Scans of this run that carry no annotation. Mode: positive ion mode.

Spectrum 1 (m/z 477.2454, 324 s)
Big peaks (above 25% of base peak): 449.257,431.246,450.261. Mid-size peaks (5-25%): 432.252,413.235,451.259,465.253,187.147,149.095,429.227. Small peaks (below 5%): 396.222,395.226,433.246,453.247,173.130,176.946,447.245,117.067.

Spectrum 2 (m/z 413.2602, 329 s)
Big peaks (above 25% of base peak): 413.265. Mid-size peaks (5-25%): 135.114,147.118,370.881,225.159,320.905,368.888. Small peaks (below 5%): 252.187,161.132,344.185,199.147,302.882.

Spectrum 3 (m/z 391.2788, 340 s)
Big peaks (above 25% of base peak): 309.257,145.100,355.262. Mid-size peaks (5-25%): 337.252,149.131,199.147,310.261,213.163,215.178,201.163,147.115,159.115,161.131,227.178,133.100,107.084,319.241,245.153,356.266,185.131,187.147,109.100.

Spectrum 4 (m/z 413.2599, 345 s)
Big peaks (above 25% of base peak): 411.249,413.266. Mid-size peaks (5-25%): 397.311,119.083. Small peaks (below 5%): 107.084,411.200.

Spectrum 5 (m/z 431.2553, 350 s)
Big peaks (above 25% of base peak): 431.260. Mid-size peaks (5-25%): 373.255. Small peaks (below 5%): 119.084,374.259,371.217,135.079,93.068,164.917.

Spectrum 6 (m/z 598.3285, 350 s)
Big peaks (above 25% of base peak): 162.054,208.059,355.263,190.047. Mid-size peaks (5-25%): 356.265,163.056,209.063,357.269,577.345. Small peaks (below 5%): 146.059,324.898,245.152,575.292.

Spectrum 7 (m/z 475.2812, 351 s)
Big peaks (above 25% of base peak): 475.287. Mid-size peaks (5-25%): 417.284. Small peaks (below 5%): 418.287,159.117,230.071.

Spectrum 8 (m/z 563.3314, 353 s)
Big peaks (above 25% of base peak): 563.339. Mid-size peaks (5-25%): 505.336. Small peaks (below 5%): 506.338,135.114.

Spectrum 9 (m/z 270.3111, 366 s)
Big peaks (above 25% of base peak): 270.315,186.221. Small peaks (below 5%): 187.224,184.206,102.127,131.002,133.099.

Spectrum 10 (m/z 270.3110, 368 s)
Big peaks (above 25% of base peak): 270.314,186.220. Mid-size peaks (5-25%): 187.223. Small peaks (below 5%): 184.204,102.127.

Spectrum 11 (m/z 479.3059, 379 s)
Big peaks (above 25% of base peak): 423.169,219.095,405.166.

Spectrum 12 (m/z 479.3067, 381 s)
Big peaks (above 25% of base peak): 479.312. Small peaks (below 5%): 405.153.

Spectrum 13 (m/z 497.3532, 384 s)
Big peaks (above 25% of base peak): 497.360. Mid-size peaks (5-25%): 495.306,163.150. Small peaks (below 5%): 147.116,145.099,161.133,219.173,184.073,229.194,231.174,215.178,149.133.

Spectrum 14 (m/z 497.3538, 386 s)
Big peaks (above 25% of base peak): 497.359. Mid-size peaks (5-25%): 495.311,145.097,163.145. Small peaks (below 5%): 405.159,133.100,121.103,71.084.

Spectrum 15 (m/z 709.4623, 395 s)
Big peaks (above 25% of base peak): 709.470. Small peaks (below 5%): 162.921.

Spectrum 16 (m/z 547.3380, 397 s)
Big peaks (above 25% of base peak): 547.345. Mid-size peaks (5-25%): 489.342. Small peaks (below 5%): 490.341,427.283,407.186.

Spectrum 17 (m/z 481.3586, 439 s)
Big peaks (above 25% of base peak): 481.365. Mid-size peaks (5-25%): 423.363,163.149,121.101,109.101,119.084,175.146,203.177,161.132,93.070,135.117,424.367,247.206,269.228,201.164,189.162,149.131,229.196. Small peaks (below 5%): 215.178,233.188,177.165,441.371.

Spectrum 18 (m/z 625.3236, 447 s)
Big peaks (above 25% of base peak): 622.029,623.032. Mid-size peaks (5-25%): 540.006. Small peaks (below 5%): 477.989,625.333,558.016.

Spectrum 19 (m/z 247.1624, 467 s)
Big peaks (above 25% of base peak): 124.086. Mid-size peaks (5-25%): 148.085,125.092,83.058,165.109,107.057,134.979.

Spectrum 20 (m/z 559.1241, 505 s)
Big peaks (above 25% of base peak): 559.131. Small peaks (below 5%): 301.211,223.072.

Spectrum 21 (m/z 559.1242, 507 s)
Big peaks (above 25% of base peak): 559.132.

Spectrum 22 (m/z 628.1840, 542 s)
Big peaks (above 25% of base peak): 355.069,223.064,356.068,625.326,299.062. Mid-size peaks (5-25%): 281.048,371.104,359.032,285.011,184.887,226.954,346.791,358.063,341.016,357.074,429.093,267.001,625.039.

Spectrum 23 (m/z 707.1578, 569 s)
Big peaks (above 25% of base peak): 707.168. Small peaks (below 5%): 184.888,446.715,357.066,216.918,299.064,355.066,284.813,302.823.

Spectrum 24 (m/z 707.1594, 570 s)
Big peaks (above 25% of base peak): 707.168. Small peaks (below 5%): 355.070,357.069,356.067,299.064,300.071,431.081,225.060,361.025,358.072,359.038,362.025,223.068,359.095,376.071,190.897,267.002,360.026,149.043,303.075.

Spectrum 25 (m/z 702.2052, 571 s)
Big peaks (above 25% of base peak): 355.069,299.063,371.102,223.062,429.088,359.027,357.068,356.069. Mid-size peaks (5-25%): 341.020,267.004,360.027,281.047,225.042,285.007,167.054,283.048,430.093,372.100,373.088,300.053,287.007,82.945.

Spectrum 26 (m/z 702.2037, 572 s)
Big peaks (above 25% of base peak): 355.070,429.086,299.061,285.008,359.026,223.061,371.101,356.074,266.999,281.049,225.043. Mid-size peaks (5-25%): 297.084,300.064,224.065,342.765,207.030,342.018,357.066,197.078,242.847.

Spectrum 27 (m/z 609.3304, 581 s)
Big peaks (above 25% of base peak): 609.339. Mid-size peaks (5-25%): 355.067,184.887,181.082,284.812. Small peaks (below 5%): 191.904.

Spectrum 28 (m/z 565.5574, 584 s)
Big peaks (above 25% of base peak): 310.310,282.279,299.305,311.312. Mid-size peaks (5-25%): 327.336,309.330,283.282,281.294,342.767,242.847,328.342,123.039,184.885. Small peaks (below 5%): 64.978,284.815.

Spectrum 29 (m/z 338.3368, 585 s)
Big peaks (above 25% of base peak): 97.100,83.084,135.116,121.100,95.085,149.131,114.090,100.075,107.085,109.100,81.068,139.111,97.064,111.079,125.094,303.303,93.069,111.115,123.116,69.069,321.312,142.121.

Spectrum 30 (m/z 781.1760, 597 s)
Big peaks (above 25% of base peak): 356.074,357.071,284.814,355.069,358.069,342.770,223.059,80.946,184.889,282.056,138.903,323.148,371.144,431.079,225.039.

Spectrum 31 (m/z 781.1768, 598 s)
Big peaks (above 25% of base peak): 357.067,356.068,355.069,299.060,301.060,361.028,300.062,360.026,223.062,358.063,343.012,224.063,285.012,359.028,373.091,372.102,371.100,341.017. Mid-size peaks (5-25%): 281.055,417.030,149.041,287.007.

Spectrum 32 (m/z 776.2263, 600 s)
Big peaks (above 25% of base peak): 355.070,299.064,359.029,223.062,356.070,357.066. Mid-size peaks (5-25%): 371.097,225.042,429.087,266.998,430.091,285.008,281.054,224.061,300.058,431.108,297.073,373.080,372.105,358.061,445.112,361.024.

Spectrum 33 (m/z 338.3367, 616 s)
Big peaks (above 25% of base peak): 97.101,83.085,135.115,338.340,121.100,69.069,114.090,149.132,111.116,107.085,100.075,81.069,95.085,86.058,97.064,125.095,303.304,111.080,109.099,93.069,128.107,139.111.

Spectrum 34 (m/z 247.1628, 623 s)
Big peaks (above 25% of base peak): 124.086. Mid-size peaks (5-25%): 148.086,107.059,117.960,230.892,176.861,212.877. Small peaks (below 5%): 137.966,74.938,194.868,165.111,232.874,125.087.

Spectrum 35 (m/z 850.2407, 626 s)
Big peaks (above 25% of base peak): 355.069,359.029,356.071,371.102,299.060. Mid-size peaks (5-25%): 357.065,429.088,223.065,445.117,281.050,285.008,297.083,372.105,430.090,341.019,360.029,300.060,415.037,225.044,373.096,361.031,431.087.

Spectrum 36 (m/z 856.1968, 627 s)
Big peaks (above 25% of base peak): 856.208,357.070,355.070. Mid-size peaks (5-25%): 356.068,301.058,358.067,299.076,224.065,360.039,374.095,432.084,300.064,447.115,225.042,359.058,371.100,190.901,268.989,430.087,448.116.

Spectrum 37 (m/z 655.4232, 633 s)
Big peaks (above 25% of base peak): 460.295,445.271,461.296. Mid-size peaks (5-25%): 446.279,462.303,417.242. Small peaks (below 5%): 190.900,263.127.

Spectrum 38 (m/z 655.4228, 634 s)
Big peaks (above 25% of base peak): 655.432,460.296,461.299. Mid-size peaks (5-25%): 445.269,223.096,123.039,255.135. Small peaks (below 5%): 385.180,653.314,462.282,478.300,82.947,197.076,447.280,320.112.

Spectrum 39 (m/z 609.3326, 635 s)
Big peaks (above 25% of base peak): 609.338. Mid-size peaks (5-25%): 607.313. Small peaks (below 5%): 265.141,323.185,495.262,181.080.

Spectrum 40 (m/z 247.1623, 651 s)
Big peaks (above 25% of base peak): 124.086,148.087. Mid-size peaks (5-25%): 107.059,165.111,149.088,125.089,135.970,83.060. Small peaks (below 5%): 117.958,189.109.

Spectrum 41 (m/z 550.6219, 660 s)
Big peaks (above 25% of base peak): 550.629. Mid-size peaks (5-25%): 115.962,209.075. Small peaks (below 5%): 181.083,217.084,132.984,195.063,231.061,117.960,295.157.

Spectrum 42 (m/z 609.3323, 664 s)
Big peaks (above 25% of base peak): 609.340. Mid-size peaks (5-25%): 607.323. Small peaks (below 5%): 323.153,239.093,339.125,197.075,606.397,355.067,147.003,209.083,267.119.

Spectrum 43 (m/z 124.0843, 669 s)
Big peaks (above 25% of base peak): 122.095,121.088. Mid-size peaks (5-25%): 107.070,106.066,79.054,124.087,120.079,105.045,80.056.

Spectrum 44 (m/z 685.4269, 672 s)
Big peaks (above 25% of base peak): 685.435.

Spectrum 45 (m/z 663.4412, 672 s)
Big peaks (above 25% of base peak): 495.265,551.330,607.395,496.272,439.201. Mid-size peaks (5-25%): 552.329,440.206,608.389,383.143,553.336,497.276,661.434. Small peaks (below 5%): 609.393,148.980,610.347,175.031,64.979,158.960,221.115.

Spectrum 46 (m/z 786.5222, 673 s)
Big peaks (above 25% of base peak): 124.086,607.391,663.458,551.330. Mid-size peaks (5-25%): 122.095,495.267,552.340,608.398,125.089,664.457,496.270. Small peaks (below 5%): 609.410,123.100,226.947.

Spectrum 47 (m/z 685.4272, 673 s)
Big peaks (above 25% of base peak): 685.436.

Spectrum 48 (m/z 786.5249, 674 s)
Big peaks (above 25% of base peak): 124.086,663.454,607.392,551.329,122.094. Mid-size peaks (5-25%): 495.267,664.457,608.395,552.333,496.269,125.087,439.200,665.455. Small peaks (below 5%): 609.397.

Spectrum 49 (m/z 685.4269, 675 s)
Big peaks (above 25% of base peak): 685.435.

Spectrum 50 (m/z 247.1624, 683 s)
Big peaks (above 25% of base peak): 124.086. Mid-size peaks (5-25%): 148.086,107.059,165.112,83.060,125.088. Small peaks (below 5%): 149.089.

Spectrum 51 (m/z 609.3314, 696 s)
Big peaks (above 25% of base peak): 609.339. Mid-size peaks (5-25%): 607.326. Small peaks (below 5%): 158.964,315.198,363.178,132.987,216.922,291.157,606.291,189.048,177.088,184.886,169.050,323.143.

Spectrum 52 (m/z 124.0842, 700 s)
Big peaks (above 25% of base peak): 122.096,106.064,107.071,121.087. Mid-size peaks (5-25%): 124.085,120.081,95.048,77.038,79.054,80.058. Small peaks (below 5%): 105.045.

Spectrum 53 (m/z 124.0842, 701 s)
Big peaks (above 25% of base peak): 122.095,121.087,106.065. Mid-size peaks (5-25%): 107.073,124.085,105.043,120.079. Small peaks (below 5%): 95.049,77.040,94.065.

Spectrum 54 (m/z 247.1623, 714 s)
Big peaks (above 25% of base peak): 124.086. Mid-size peaks (5-25%): 148.085,165.112,107.058. Small peaks (below 5%): 125.089.

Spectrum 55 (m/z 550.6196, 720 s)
Big peaks (above 25% of base peak): 158.963,80.946,90.976,218.919,288.152,216.929,226.954,249.114,239.084,148.981,298.349,237.111,251.118,175.030,209.083,315.187.

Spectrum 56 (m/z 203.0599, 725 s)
Big peaks (above 25% of base peak): 203.061. Mid-size peaks (5-25%): 188.040,170.082,164.041,133.973,163.033,159.092,169.073,136.023,144.082,118.050.

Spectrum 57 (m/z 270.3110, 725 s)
Big peaks (above 25% of base peak): 270.315,186.219,230.138. Mid-size peaks (5-25%): 187.225,172.089,226.251. Small peaks (below 5%): 148.087,213.113.

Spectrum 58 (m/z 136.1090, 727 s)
Big peaks (above 25% of base peak): 121.087,136.112,120.080. Mid-size peaks (5-25%): 122.091,106.065,134.100. Small peaks (below 5%): 109.009,107.073.

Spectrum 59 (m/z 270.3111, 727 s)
Big peaks (above 25% of base peak): 270.315,186.221. Mid-size peaks (5-25%): 230.139,148.085,226.254,102.125,187.224. Small peaks (below 5%): 107.059,254.246,97.064,189.114,213.114,99.048.

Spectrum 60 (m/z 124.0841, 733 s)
Big peaks (above 25% of base peak): 122.095,116.971,99.946. Mid-size peaks (5-25%): 72.936,106.062,101.947,84.959,121.086,79.054,74.936,109.942,81.937,59.932,83.934,120.079,77.037,90.946,107.074,105.044,98.958,57.935,108.073.

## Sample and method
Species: Mus musculus
Instrument: maXis
Run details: time: day 5 of C21; treatment: activating DREADD virus with C21; material: feces; genotype: TH-Cre
